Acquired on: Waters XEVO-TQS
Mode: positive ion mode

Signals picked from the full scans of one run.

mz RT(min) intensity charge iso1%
452.940 2.33 6.8e7 - -
153.918 2.33 7.2e6 - -
216.929 2.33 6.2e6 - -
216.801 2.33 6.0e6 - -
153.854 2.33 6.0e6 - -
216.865 2.33 5.6e6 - -
217.249 2.33 5.4e6 - -
154.046 2.33 5.3e6 - -
217.313 2.33 5.1e6 - -
217.377 2.33 5.1e6 - -
153.982 2.33 4.8e6 - -
216.737 2.33 4.6e6 - -
152.829 2.33 4.3e6 - -
153.149 2.33 4.1e6 - -
235.435 2.33 3.0e6 - -
220.963 2.33 2.9e6 - -
134.130 2.33 2.6e6 - -
155.134 2.33 2.5e6 - -
252.019 2.33 2.0e6 - -
130.992 2.36 2.9e7 - -
130.800 2.36 2.7e7 - -
130.928 2.36 2.7e7 - -
131.120 2.36 2.5e7 - -
131.312 2.36 2.4e7 - -
131.056 2.36 2.4e7 - -
130.864 2.36 2.3e7 - -
131.184 2.36 2.2e7 - -
131.248 2.36 1.8e7 - -
130.608 2.36 1.7e7 - -
226.662 2.36 5.6e6 - -
226.598 2.36 3.6e6 - -
238.829 2.36 2.9e6 - -
220.899 2.40 4.5e6 - -
161.282 2.40 3.0e6 - -
293.256 2.40 2.6e6 - -
177.547 2.40 2.3e6 - -
130.351 2.43 5.0e6 - -
130.287 2.43 4.6e6 - -
134.258 2.43 3.1e6 - -
130.415 2.43 2.8e6 - -
133.681 2.43 2.5e6 - -
118.376 2.43 2.5e6 - -
86.932 2.46 8.6e6 - -
86.868 2.46 8.4e6 - -
130.159 2.46 5.3e6 - -
130.223 2.46 4.9e6 - -
129.711 2.46 4.2e6 - -
129.839 2.46 3.8e6 - -
129.903 2.46 3.7e6 - -
129.647 2.46 3.5e6 - -
130.095 2.46 3.3e6 - -
87.572 2.46 3.3e6 - -
86.548 2.46 3.2e6 - -
129.967 2.46 3.2e6 - -
122.090 2.46 2.8e6 - -
170.695 2.46 2.8e6 - -
295.945 2.46 2.5e6 - -
145.465 2.50 4.0e6 - -
193.620 2.50 2.5e6 - -
161.346 2.50 2.4e6 - -
86.996 2.53 1.1e7 - -
86.804 2.53 1.0e7 - -
87.124 2.53 9.5e6 - -
87.252 2.53 9.2e6 - -
87.316 2.53 8.3e6 - -
87.188 2.53 8.3e6 - -
86.740 2.53 7.2e6 - -
87.380 2.53 6.2e6 - -
163.011 2.53 3.5e6 - -
182.286 2.53 3.0e6 - -
85.075 2.57 4.5e6 - -
199.191 2.57 4.2e6 - -
85.203 2.57 4.1e6 - -
84.946 2.57 3.6e6 - -
162.883 2.57 3.5e6 - -
195.157 2.57 3.3e6 - -
292.936 2.57 3.3e6 - -
85.267 2.57 3.1e6 - -
162.691 2.57 2.8e6 - -
121.898 2.57 2.8e6 - -
121.770 2.57 2.6e6 - -
293.320 2.57 2.5e6 - -
56.063 2.57 2.2e6 - -
148.602 2.57 1.9e6 - -
128.174 2.60 5.7e6 - -
128.430 2.60 4.7e6 - -
233.706 2.60 2.6e6 - -
138.933 2.60 2.5e6 - -
234.026 2.60 2.4e6 - -
126.061 2.60 2.3e6 - -
142.199 2.60 2.2e6 - -
198.935 2.60 2.1e6 - -
235.691 2.63 3.3e6 - -
223.140 2.63 3.2e6 - -
171.464 2.63 2.7e6 - -
236.267 2.63 2.3e6 - -
178.828 2.63 2.1e6 - -
146.361 2.63 2.0e6 - -
112.997 2.67 7.1e6 - -
112.932 2.67 6.7e6 - -
128.302 2.67 6.3e6 - -
112.676 2.67 5.5e6 - -
112.804 2.67 5.4e6 - -
88.277 2.67 3.2e6 - -
112.548 2.67 3.2e6 - -
128.494 2.67 2.9e6 - -
132.849 2.67 1.9e6 - -
133.938 2.70 3.5e6 - -
235.499 2.70 3.1e6 - -
293.128 2.70 3.1e6 - -
155.070 2.70 3.0e6 - -
223.268 2.70 2.7e6 - -
154.814 2.70 2.6e6 - -
176.715 2.70 2.2e6 - -
216.737 2.70 2.0e6 - -
121.962 2.70 2.0e6 - -
134.194 2.70 1.8e6 - -
198.999 2.74 2.8e6 - -
292.872 2.74 2.6e6 - -
181.646 2.74 2.5e6 - -
199.384 2.74 2.2e6 - -
178.892 2.74 2.2e6 - -
145.785 2.74 2.1e6 - -
84.626 2.77 4.1e6 - -
114.149 2.77 4.0e6 - -
84.562 2.77 3.0e6 - -
278.465 2.77 2.6e6 - -
139.061 2.77 2.6e6 - -
131.184 2.80 1.1e7 - -
113.317 2.80 5.5e6 - -
151.100 2.80 3.9e6 - -
101.341 2.80 3.7e6 - -
151.164 2.80 3.4e6 - -
100.701 2.80 2.9e6 - -
293.000 2.80 2.4e6 - -
146.041 2.80 2.3e6 - -
193.684 2.80 2.2e6 - -
178.764 2.80 2.2e6 - -
109.218 2.80 2.2e6 - -
222.564 2.80 2.1e6 - -
126.253 2.84 9.3e6 - -
126.317 2.84 8.5e6 - -
125.805 2.84 7.8e6 - -
125.997 2.84 6.5e6 - -
125.933 2.84 5.5e6 - -
170.631 2.84 3.5e6 - -
145.977 2.84 2.7e6 - -
181.838 2.84 2.5e6 - -
147.386 2.87 3.8e6 - -
221.283 2.87 3.1e6 - -
139.189 2.87 2.3e6 - -
235.371 2.87 2.2e6 - -
134.258 2.87 2.2e6 - -
221.540 2.87 1.9e6 - -
153.021 2.91 3.2e6 - -
182.158 2.91 2.8e6 - -
150.972 2.91 2.7e6 - -
194.709 2.91 2.6e6 - -
194.773 2.91 2.6e6 - -
233.898 2.91 2.1e6 - -
176.971 2.94 4.3e6 - -
130.159 2.94 3.2e6 - -
152.829 2.94 3.2e6 - -
223.012 2.94 3.2e6 - -
236.331 2.94 2.0e6 - -
130.736 2.97 4.0e7 - -
130.800 2.97 3.9e7 - -
130.928 2.97 3.9e7 - -
130.864 2.97 3.7e7 - -
130.992 2.97 3.3e7 - -
131.056 2.97 3.2e7 - -
131.120 2.97 3.0e7 - -
130.672 2.97 2.9e7 - -
130.608 2.97 2.7e7 - -
131.248 2.97 2.5e7 - -
131.184 2.97 2.4e7 - -
131.312 2.97 2.2e7 - -
130.543 2.97 1.9e7 - -
131.376 2.97 1.6e7 - -
111.331 2.97 1.3e7 - -
110.819 2.97 1.2e7 - -
112.100 2.97 1.1e7 - -
111.780 2.97 1.1e7 - -
111.908 2.97 1.0e7 - -
112.292 2.97 8.6e6 - -
130.479 2.97 6.2e6 - -
117.992 2.97 4.6e6 - -
150.203 2.97 4.4e6 - -
130.223 2.97 3.9e6 - -
130.095 2.97 3.3e6 - -
129.775 2.97 3.1e6 - -
108.962 2.97 2.4e6 - -
146.233 2.97 2.0e6 - -
296.009 3.01 2.9e6 - -
138.933 3.01 2.4e6 - -
179.084 3.01 2.3e6 - -
199.063 3.01 2.2e6 - -
223.076 3.01 2.1e6 - -
152.957 3.01 1.9e6 - -
148.923 3.04 4.2e6 - -
